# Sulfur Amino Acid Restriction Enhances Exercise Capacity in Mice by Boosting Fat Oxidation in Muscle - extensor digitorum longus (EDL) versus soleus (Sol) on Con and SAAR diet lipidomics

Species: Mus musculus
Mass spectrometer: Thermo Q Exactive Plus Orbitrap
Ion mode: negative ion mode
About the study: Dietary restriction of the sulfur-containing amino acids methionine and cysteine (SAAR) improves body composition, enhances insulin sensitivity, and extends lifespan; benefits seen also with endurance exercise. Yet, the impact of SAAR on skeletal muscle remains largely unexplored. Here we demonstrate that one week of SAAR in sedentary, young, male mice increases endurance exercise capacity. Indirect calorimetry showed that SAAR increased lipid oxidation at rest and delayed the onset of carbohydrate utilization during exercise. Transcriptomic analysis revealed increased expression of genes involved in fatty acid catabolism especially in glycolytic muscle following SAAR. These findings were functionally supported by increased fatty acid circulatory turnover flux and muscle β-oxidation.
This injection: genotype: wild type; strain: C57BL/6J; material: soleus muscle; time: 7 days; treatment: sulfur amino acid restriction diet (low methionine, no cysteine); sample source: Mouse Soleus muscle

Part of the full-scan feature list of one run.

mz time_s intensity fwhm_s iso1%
651.324 351 7.9e5 67 -
580.306 351 3.4e5 53 -
361.224 351 2.5e5 34 -
375.203 351 1.8e5 38 -
325.130 351 1.3e5 6 -
489.271 352 6.2e5 81 -
579.267 352 3.5e5 81 -
525.291 352 1.8e5 27 -
361.166 352 1.6e5 24 -
377.183 352 1.5e5 22 -
647.292 352 1.5e5 13 -
389.219 354 2.2e5 35 -
617.279 354 2.0e5 22 -
688.305 354 1.5e5 6 -
417.214 355 6.8e5 43 -
405.214 355 1.6e5 28 -
357.192 356 5.3e5 78 -
524.234 356 1.6e5 17 -
761.337 356 1.5e5 21 -
577.287 358 1.1e6 54 -
255.160 358 8.5e5 71 -
727.376 358 5.1e5 50 41
317.161 358 2.2e5 41 -
577.322 358 1.8e5 25 -
427.198 358 1.5e5 25 -
453.190 359 1.0e6 26 22
489.235 359 8.6e5 63 -
653.339 359 7.8e5 57 -
445.209 359 4.3e5 43 -
429.214 359 3.7e5 77 -
415.198 359 2.6e5 61 -
571.275 359 1.8e5 15 -
683.350 359 1.6e5 24 -
285.135 359 1.4e5 7 -
461.240 361 1.1e6 60 -
503.250 361 8.4e5 57 -
459.225 361 3.9e5 68 -
509.297 361 1.9e5 25 -
435.203 362 1.0e6 42 27
389.182 362 3.8e5 45 -
287.129 362 2.9e5 20 -
329.140 363 3.4e5 24 -
480.209 363 2.1e5 14 -
403.234 365 3.0e5 68 -
435.260 365 3.0e5 34 -
640.285 365 2.5e5 47 -
212.137 365 2.1e5 11 -
610.273 365 2.0e5 38 -
419.266 366 2.2e5 17 -
626.306 366 1.7e5 38 -
610.316 366 1.5e5 20 -
283.155 368 7.7e5 60 -
557.238 368 6.6e5 59 -
519.245 368 5.8e5 68 -
475.983 368 5.8e5 18 -
201.150 368 4.6e5 14 -
273.171 368 3.6e5 40 -
303.160 368 2.4e5 20 -
353.234 368 1.8e5 11 -
550.253 368 1.7e5 35 -
405.178 368 1.7e5 7 -
553.245 368 1.6e5 13 -
235.098 369 4.0e5 25 -
801.413 369 2.4e5 39 -
575.229 369 2.3e5 14 -
573.233 370 6.1e5 24 -
268.192 370 3.3e5 13 -
685.329 370 3.1e5 19 -
331.155 370 3.1e5 17 -
671.350 370 1.8e5 21 -
537.256 372 8.1e5 28 -
473.986 372 6.1e5 18 -
221.082 372 6.1e5 25 -
265.144 372 2.2e5 20 -
395.148 372 2.2e5 14 -
393.228 372 2.1e5 13 -
520.285 372 1.9e5 33 -
611.293 373 6.9e5 24 -
951.466 373 4.8e5 11 -
345.228 373 4.6e5 32 -
857.439 373 3.0e5 22 -
357.135 373 2.6e5 13 -
518.269 373 1.8e5 15 -
285.171 375 1.1e6 29 -
839.368 375 6.6e5 10 -
647.269 375 3.7e5 18 -
667.318 375 3.5e5 47 -
425.219 375 3.4e5 50 -
259.155 375 3.2e5 39 -
841.370 375 2.7e5 6 -
608.066 375 2.5e5 15 -
221.118 375 2.2e5 24 -
371.172 375 2.0e5 10 -
499.196 376 7.0e5 25 -
463.220 376 7.0e5 33 -
783.402 376 5.7e5 31 39
792.351 376 4.4e5 10 -
737.322 376 4.4e5 13 -
600.251 376 3.6e5 26 -
818.158 376 3.2e5 7 -
